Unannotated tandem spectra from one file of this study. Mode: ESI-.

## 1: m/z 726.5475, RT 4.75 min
S [>25%]: m/z 514.2834

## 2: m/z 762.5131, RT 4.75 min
W [<5%]: m/z 78.9591 / 107.0862 / 140.0118 / 177.1644 / 249.1852
M [5-25%]: m/z 214.0483 / 229.1960 / 524.2783
S [>25%]: m/z 196.0379 / 283.2429 / 327.2329

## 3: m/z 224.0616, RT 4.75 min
M [5-25%]: m/z 91.9396 / 132.1091 / 172.9578 / 178.0749 / 210.9545 / 211.0642 / 211.1697
S [>25%]: m/z 92.9280 / 94.9249 / 154.9470

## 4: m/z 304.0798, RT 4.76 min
W [<5%]: m/z 276.9427 / 294.8984
M [5-25%]: m/z 258.9312 / 276.8755 / 277.1416 / 277.1555 / 277.2172
S [>25%]: m/z 103.0399 / 176.9293 / 194.9397 / 219.0313

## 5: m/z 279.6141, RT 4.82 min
W [<5%]: m/z 100.0403 / 101.0242 / 258.0434 / 258.0747
M [5-25%]: m/z 119.0348 / 257.8188 / 258.0561
S [>25%]: m/z 219.8453 / 221.8423 / 222.0981

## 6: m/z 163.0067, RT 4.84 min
W [<5%]: m/z 156.9443 / 158.1014
M [5-25%]: m/z 157.1233
S [>25%]: m/z 157.0982

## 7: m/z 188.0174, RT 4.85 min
W [<5%]: m/z 106.0423 / 107.0502 / 134.0611 / 136.0768 / 162.0561
M [5-25%]: m/z 93.0345
S [>25%]: m/z 119.0502 / 163.0401 / 180.0666

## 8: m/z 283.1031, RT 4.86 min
W [<5%]: m/z 79.9573 / 166.0464 / 175.9496 / 187.0978 / 200.9452 / 261.0432
M [5-25%]: m/z 216.0898 / 261.0264
S [>25%]: m/z 181.0698 / 261.0959

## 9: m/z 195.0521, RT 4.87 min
W [<5%]: m/z 187.0150 / 188.0451
S [>25%]: m/z 115.0207 / 187.0419

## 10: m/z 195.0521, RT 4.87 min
W [<5%]: m/z 187.0150 / 188.0451
S [>25%]: m/z 115.0207 / 187.0419

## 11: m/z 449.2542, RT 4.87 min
S [>25%]: m/z 145.0981 / 232.9245

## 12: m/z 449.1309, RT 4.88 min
W [<5%]: m/z 113.0356
M [5-25%]: m/z 141.0169 / 235.0311
S [>25%]: m/z 131.0462 / 213.0492
